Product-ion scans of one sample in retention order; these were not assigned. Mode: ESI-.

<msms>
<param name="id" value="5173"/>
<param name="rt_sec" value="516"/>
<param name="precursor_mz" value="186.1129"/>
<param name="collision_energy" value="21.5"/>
<moz>186.113 125.096 158.892 142.896 127.888 117.928 139.888 99.924 81.041 167.969 86.963</moz>
<i>100 64 7 7 3 3 3 3 3 2 2</i>
</msms>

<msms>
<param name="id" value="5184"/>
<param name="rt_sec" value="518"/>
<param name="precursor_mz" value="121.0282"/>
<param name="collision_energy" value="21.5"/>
<moz>121.028 70.888 94.028</moz>
<i>100 13 7</i>
</msms>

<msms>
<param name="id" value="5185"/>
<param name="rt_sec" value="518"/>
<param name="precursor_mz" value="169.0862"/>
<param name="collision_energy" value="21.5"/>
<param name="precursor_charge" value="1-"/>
<moz>125.096 169.086 71.049 125.059 123.081 97.065 165.851</moz>
<i>100 41 8 7 6 6 3</i>
</msms>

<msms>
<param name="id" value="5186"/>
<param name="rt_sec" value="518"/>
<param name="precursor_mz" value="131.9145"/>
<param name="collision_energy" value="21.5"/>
<moz>115.919 100.932 99.925</moz>
<i>100 7 7</i>
</msms>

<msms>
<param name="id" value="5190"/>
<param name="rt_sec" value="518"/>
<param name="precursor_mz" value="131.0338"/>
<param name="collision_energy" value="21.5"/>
<moz>113.925 87.044 99.924 131.034 85.064 69.033 54.927</moz>
<i>100 30 29 17 14 7 4</i>
</msms>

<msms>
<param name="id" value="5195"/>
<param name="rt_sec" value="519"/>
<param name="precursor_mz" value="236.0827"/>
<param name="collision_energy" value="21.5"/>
<moz>178.040 176.025 103.919 91.930 236.084 174.009 178.026 145.930 190.929 203.941 93.989 99.874 62.905 65.960</moz>
<i>100 61 50 28 20 18 18 18 14 13 10 10 9 9</i>
</msms>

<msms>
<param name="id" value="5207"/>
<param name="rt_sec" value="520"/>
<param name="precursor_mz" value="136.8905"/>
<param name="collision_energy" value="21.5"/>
<moz>136.891 93.033 108.020 55.969</moz>
<i>100 20 3 2</i>
</msms>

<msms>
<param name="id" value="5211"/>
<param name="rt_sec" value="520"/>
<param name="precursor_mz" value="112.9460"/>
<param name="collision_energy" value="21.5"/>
<moz>68.994</moz>
<i>100</i>
</msms>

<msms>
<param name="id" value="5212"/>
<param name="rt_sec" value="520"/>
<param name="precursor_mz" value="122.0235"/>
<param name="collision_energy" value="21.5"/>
<moz>122.023 70.067 94.028 70.071</moz>
<i>100 61 42 14</i>
</msms>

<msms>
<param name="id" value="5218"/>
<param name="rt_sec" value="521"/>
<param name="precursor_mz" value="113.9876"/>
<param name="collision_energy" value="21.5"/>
<moz>68.994 69.998 97.930 113.988 104.030 59.048</moz>
<i>100 93 36 15 3 2</i>
</msms>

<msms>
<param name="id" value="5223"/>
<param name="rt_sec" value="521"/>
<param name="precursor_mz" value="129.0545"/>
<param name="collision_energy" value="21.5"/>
<moz>71.015 85.028 99.924 129.054 101.023</moz>
<i>100 65 50 44 41</i>
</msms>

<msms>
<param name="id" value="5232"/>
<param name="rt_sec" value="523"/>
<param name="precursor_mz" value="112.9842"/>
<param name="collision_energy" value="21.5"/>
<moz>68.994 112.984</moz>
<i>100 9</i>
</msms>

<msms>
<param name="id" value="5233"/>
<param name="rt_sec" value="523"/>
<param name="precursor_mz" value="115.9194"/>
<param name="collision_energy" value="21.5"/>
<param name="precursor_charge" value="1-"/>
<moz>115.919 99.924 71.049</moz>
<i>100 13 2</i>
</msms>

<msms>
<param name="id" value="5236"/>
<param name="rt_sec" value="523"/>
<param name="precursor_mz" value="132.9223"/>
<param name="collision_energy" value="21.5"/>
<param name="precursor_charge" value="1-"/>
<moz>115.919 132.922 100.932 116.920</moz>
<i>100 18 8 6</i>
</msms>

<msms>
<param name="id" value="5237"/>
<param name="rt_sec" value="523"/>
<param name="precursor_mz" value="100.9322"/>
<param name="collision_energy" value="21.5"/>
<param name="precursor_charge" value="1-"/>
<moz>100.932 100.925 99.924 100.899 101.023 100.962</moz>
<i>100 30 30 1 1 1</i>
</msms>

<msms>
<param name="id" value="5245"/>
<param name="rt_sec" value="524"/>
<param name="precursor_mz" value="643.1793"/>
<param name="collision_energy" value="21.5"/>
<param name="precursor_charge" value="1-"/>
<moz>158.975 115.919 100.932 295.873 503.465 380.280 231.204 72.043</moz>
<i>100 48 16 9 8 7 7 6</i>
</msms>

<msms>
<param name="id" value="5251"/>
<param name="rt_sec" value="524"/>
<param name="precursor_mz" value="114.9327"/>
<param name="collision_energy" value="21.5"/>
<moz>114.933 99.924 68.994 97.930 83.929</moz>
<i>100 83 14 11 2</i>
</msms>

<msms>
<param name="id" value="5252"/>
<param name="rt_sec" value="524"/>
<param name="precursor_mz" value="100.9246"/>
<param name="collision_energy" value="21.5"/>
<moz>100.925 83.930</moz>
<i>100 2</i>
</msms>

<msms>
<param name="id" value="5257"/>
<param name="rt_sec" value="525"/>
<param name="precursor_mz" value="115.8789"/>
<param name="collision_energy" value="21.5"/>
<moz>99.924 70.936 115.880 70.932</moz>
<i>100 6 6 5</i>
</msms>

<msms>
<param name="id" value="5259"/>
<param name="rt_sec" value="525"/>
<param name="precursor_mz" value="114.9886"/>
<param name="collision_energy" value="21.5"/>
<moz>99.924 68.994 97.930</moz>
<i>100 11 10</i>
</msms>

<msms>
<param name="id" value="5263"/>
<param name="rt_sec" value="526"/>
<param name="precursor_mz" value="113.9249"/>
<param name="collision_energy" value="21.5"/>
<moz>113.925 68.994 69.998 97.930 58.017</moz>
<i>100 38 38 11 1</i>
</msms>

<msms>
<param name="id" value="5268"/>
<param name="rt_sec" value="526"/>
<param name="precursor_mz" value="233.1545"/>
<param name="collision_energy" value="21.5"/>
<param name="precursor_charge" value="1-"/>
<moz>233.154 159.065 181.798</moz>
<i>100 2 1</i>
</msms>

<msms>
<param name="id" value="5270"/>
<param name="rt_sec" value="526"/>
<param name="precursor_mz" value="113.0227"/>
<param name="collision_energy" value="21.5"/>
<moz>68.994</moz>
<i>100</i>
</msms>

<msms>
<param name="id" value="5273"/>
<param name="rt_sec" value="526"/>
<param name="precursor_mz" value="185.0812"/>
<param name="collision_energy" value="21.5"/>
<moz>141.091 185.081 156.894 140.899 125.096 123.080 141.903 99.924 54.068</moz>
<i>100 64 56 33 21 13 9 6 5</i>
</msms>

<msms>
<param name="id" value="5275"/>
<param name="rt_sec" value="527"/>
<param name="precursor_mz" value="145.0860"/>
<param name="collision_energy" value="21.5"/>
<moz>115.919 100.932 116.919 99.924 116.927 101.932 101.059 83.049</moz>
<i>100 37 11 6 4 4 3 2</i>
</msms>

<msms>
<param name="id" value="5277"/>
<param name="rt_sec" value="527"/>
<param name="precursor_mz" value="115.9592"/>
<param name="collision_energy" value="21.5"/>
<moz>99.924</moz>
<i>100</i>
</msms>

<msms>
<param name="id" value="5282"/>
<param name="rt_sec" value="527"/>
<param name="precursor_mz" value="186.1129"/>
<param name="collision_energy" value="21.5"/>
<moz>186.113 125.096 158.892 169.086 141.904 142.898 139.888 63.065 65.013 142.095 105.041 69.057</moz>
<i>100 69 7 5 5 5 4 3 3 3 2 2</i>
</msms>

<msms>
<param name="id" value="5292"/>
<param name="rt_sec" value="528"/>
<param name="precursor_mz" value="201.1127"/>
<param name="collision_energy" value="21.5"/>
<moz>99.924 201.112 156.894 71.035 158.892 100.925 157.086</moz>
<i>100 38 21 12 8 7 6</i>
</msms>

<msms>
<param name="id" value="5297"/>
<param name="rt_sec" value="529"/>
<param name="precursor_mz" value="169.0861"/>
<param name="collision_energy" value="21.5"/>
<moz>125.096 169.086 71.049 125.059 97.064 125.139 69.033 68.965</moz>
<i>100 42 11 10 6 4 4 3</i>
</msms>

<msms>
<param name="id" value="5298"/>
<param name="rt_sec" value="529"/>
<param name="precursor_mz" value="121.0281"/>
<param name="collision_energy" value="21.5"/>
<moz>121.028 94.028 84.117 90.057</moz>
<i>100 6 2 2</i>
</msms>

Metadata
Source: Solanum lycopersicum
Acquired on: Thermo Q Exactive Plus Orbitrap
Study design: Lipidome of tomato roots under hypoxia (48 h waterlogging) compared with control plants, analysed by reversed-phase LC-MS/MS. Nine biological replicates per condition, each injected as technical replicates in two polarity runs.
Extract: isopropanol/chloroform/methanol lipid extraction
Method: C30 reversed phase, negative mode
Material: roots
Strain: Moneymaker
Treatment: hypoxia (48 h waterlogging)
Data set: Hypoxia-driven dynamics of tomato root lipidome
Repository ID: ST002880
